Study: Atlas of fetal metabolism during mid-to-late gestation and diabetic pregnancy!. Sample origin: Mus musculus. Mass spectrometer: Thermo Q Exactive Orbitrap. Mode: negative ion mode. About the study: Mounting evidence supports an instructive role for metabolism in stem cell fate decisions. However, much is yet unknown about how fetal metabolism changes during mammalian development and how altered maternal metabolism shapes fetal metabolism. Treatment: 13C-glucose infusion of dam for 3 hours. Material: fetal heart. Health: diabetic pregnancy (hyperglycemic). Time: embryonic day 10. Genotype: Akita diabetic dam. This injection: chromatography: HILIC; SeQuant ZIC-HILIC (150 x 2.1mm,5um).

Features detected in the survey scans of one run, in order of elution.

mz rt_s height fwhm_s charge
478.7889 924 1.2e4 31 -
237.9065 924 1.2e4 17 -
94.9916 928 3.0e5 52 -
136.9481 928 4.4e4 256 -
184.9333 928 2.6e4 123 -
170.9956 931 6.6e4 248 -
143.9141 931 4.2e4 24 -
184.9532 931 1.7e4 24 -
192.9184 935 5.1e4 249 -
278.8894 935 1.3e4 235 -
182.9598 938 1.7e5 34 -
182.9735 938 5.1e4 92 -
182.8968 938 3.4e4 44 -
183.0269 938 2.8e4 37 -
182.9556 941 7.3e4 181 -
172.9567 941 4.2e4 189 -
290.0162 941 1.4e4 179 -
184.9520 945 2.2e4 155 -
94.9915 948 3.2e5 20 -
156.9472 955 4.4e4 235 -
182.9268 955 1.6e4 79 -
377.1410 955 1.3e4 193 -
239.1392 959 6.6e4 516 -
234.9252 962 2.9e4 235 -
196.9401 962 2.8e4 210 -
132.9828 962 1.2e4 182 -
182.9368 965 8.1e4 154 -
167.0562 965 7.8e4 513 -
274.9180 965 2.1e4 189 -
172.9159 969 1.2e4 210 -
148.9605 972 1.8e4 207 -
166.0291 972 1.3e4 148 -
274.9939 976 2.3e4 48 -
183.0285 979 3.4e4 20 -
185.0265 979 1.4e4 48 -
94.9916 983 3.7e5 45 -
134.9597 983 3.5e4 286 -
152.9822 986 1.9e4 154 -
215.0462 986 1.9e4 259 -
258.8908 989 3.0e4 242 -
256.8895 989 1.4e4 175 -
182.9300 993 3.6e4 147 -
268.0704 993 2.9e4 210 -
330.9128 993 1.5e4 179 -
251.9463 993 1.2e4 113 -
250.9469 996 8.8e4 171 -
182.9560 996 6.7e4 41 -
184.9874 1000 2.7e4 130 -
166.0762 1000 1.4e4 263 -
206.0456 1003 1.1e5 252 -
168.9598 1003 3.3e4 150 -
190.9176 1003 1.2e4 182 -
207.9876 1006 8.5e4 21 -
74.9923 1006 4.5e4 280 -
154.9583 1006 3.3e4 175 -
183.0303 1006 2.9e4 24 -
165.9420 1006 1.3e4 256 -
172.9690 1010 1.3e5 182 -
168.0488 1010 6.5e4 516 -
182.8970 1010 4.2e4 48 -
328.9240 1010 3.3e4 133 -
184.9520 1010 1.8e4 58 -
354.8770 1010 1.4e4 106 -
184.8933 1010 1.3e4 65 -
284.0478 1010 1.2e4 228 -
254.9183 1013 6.7e4 168 -
183.0272 1013 4.3e4 27 -
158.9746 1013 1.7e4 185 -
280.9044 1013 1.5e4 133 -
314.8849 1013 1.5e4 147 -
194.9511 1017 8.6e4 164 -
140.9641 1017 8.5e4 238 -
154.9708 1017 2.6e4 126 -
288.0695 1017 2.3e4 161 -
234.9317 1017 1.7e4 147 -
254.9306 1017 1.6e4 123 -
288.8944 1017 1.2e4 175 -
94.9916 1020 4.0e5 27 -
250.0359 1020 9.0e4 252 1
305.9935 1020 1.9e4 175 -
90.9699 1023 1.6e5 416 -
184.9312 1023 2.7e4 55 -
166.0304 1023 1.4e4 113 -
121.0140 1023 1.2e4 154 -
156.9417 1027 1.5e5 214 -
116.9581 1027 4.2e4 430 -
294.9106 1027 1.8e4 126 -
280.8724 1027 1.8e4 196 -
354.0411 1027 1.4e4 133 -
178.9294 1027 1.3e4 189 -
141.9649 1027 1.2e4 220 -
114.9502 1030 2.6e4 234 -
156.9069 1030 2.2e4 31 -
142.9617 1030 1.2e4 217 -
192.9745 1034 1.5e4 130 -
381.2019 1034 1.5e4 456 -
356.8666 1034 1.4e4 175 -
258.9471 1034 1.3e4 102 -
94.9916 1037 4.1e5 44 -
236.9330 1037 1.8e4 99 -
296.8999 1037 1.8e4 164 -
194.9632 1037 1.5e4 99 -
122.9661 1040 3.4e5 109 -
347.9867 1040 1.7e4 203 -
240.8890 1040 1.6e4 245 -
290.0284 1044 5.5e4 178 -
234.9439 1044 3.7e4 79 -
138.9400 1044 3.1e4 213 -
182.9299 1044 2.8e4 34 -
282.9056 1044 1.7e4 130 -
189.9573 1044 1.3e4 182 -
206.9363 1044 1.3e4 113 -
260.9229 1044 1.2e4 123 -
222.9139 1047 1.2e5 164 -
158.9426 1047 1.1e5 266 -
246.9290 1047 8.2e4 34 -
180.9568 1047 7.9e4 171 -
204.9121 1047 6.9e4 45 -
300.9156 1047 2.8e4 34 -
316.0438 1047 1.8e4 127 -
346.8438 1047 1.7e4 62 -
302.9047 1047 1.6e4 48 -
224.9147 1051 1.5e5 38 -
264.9077 1051 1.1e5 24 -
312.0103 1051 8.1e4 44 -
328.8781 1051 8.1e4 20 -
377.9818 1051 6.0e4 24 -
310.8768 1051 5.3e4 20 -
262.9070 1051 5.2e4 27 -
244.9050 1051 4.9e4 31 -
312.9011 1051 4.4e4 44 -
272.0180 1051 3.9e4 199 -
306.8965 1051 3.0e4 34 -
288.8858 1051 3.0e4 31 -
352.8942 1051 2.5e4 157 -
355.9999 1051 1.6e4 31 -
247.9109 1051 1.4e4 31 -
248.9269 1051 1.4e4 21 -
308.8974 1051 1.3e4 17 -
271.9072 1051 1.2e4 24 -
120.9708 1054 1.3e5 185 -
370.8715 1054 1.0e5 14 -
436.8432 1054 9.4e4 17 -
372.8922 1054 8.9e4 17 -
330.8794 1054 6.6e4 17 -
311.8903 1054 6.5e4 17 -
394.8494 1054 6.1e4 17 -
416.8409 1054 4.8e4 14 -
434.8415 1054 4.4e4 17 -
250.9197 1054 4.1e4 20 -
350.8690 1054 3.6e4 17 -
500.8127 1054 3.5e4 14 -
418.8649 1054 3.3e4 14 -
304.9002 1054 3.2e4 17 -
417.9742 1054 2.6e4 17 -
483.9456 1054 2.5e4 17 -
378.8725 1054 2.3e4 24 -
239.9286 1054 2.2e4 14 -
170.1001 1054 1.9e4 248 -
461.9640 1054 1.3e4 17 -
376.8637 1058 7.9e4 14 -
397.8579 1058 7.3e4 14 -
291.8945 1058 7.3e4 17 -
366.8838 1058 6.8e4 14 -
344.8758 1058 6.8e4 17 -
182.9561 1058 6.4e4 27 -
364.8721 1058 6.3e4 14 -
396.8599 1058 6.2e4 14 -
450.8403 1058 6.0e4 14 -
356.8838 1058 5.7e4 14 -
336.8876 1058 5.0e4 14 -
409.8656 1058 4.8e4 14 -
478.8559 1058 4.7e4 14 -
449.8424 1058 4.5e4 17 -
417.8540 1058 4.3e4 14 -
303.9014 1058 4.1e4 14 -
399.8694 1058 3.7e4 17 -
503.8222 1058 3.5e4 13 -
346.8871 1058 3.0e4 17 -
166.0498 1058 3.0e4 24 -
311.1679 1058 2.8e4 439 -
258.9084 1058 2.5e4 14 -
355.8716 1058 2.3e4 14 -
210.0793 1058 2.2e4 17 -
432.8564 1058 2.0e4 14 -
611.9538 1058 1.8e4 14 -
103.0134 1058 1.5e4 480 -
505.8320 1061 4.9e4 20 -
452.8511 1061 4.4e4 14 -
462.8477 1061 3.8e4 13 -
101.9793 1061 3.8e4 17 -
558.8142 1061 3.5e4 13 -
91.0386 1061 3.4e4 529 -
609.7853 1061 2.9e4 13 -
576.7999 1061 2.6e4 17 -
988.6446 1061 2.3e4 13 -
472.8485 1061 2.1e4 17 -
117.0542 1061 1.9e4 392 -
182.9916 1064 6.5e4 13 -
184.9890 1064 2.4e4 20 -
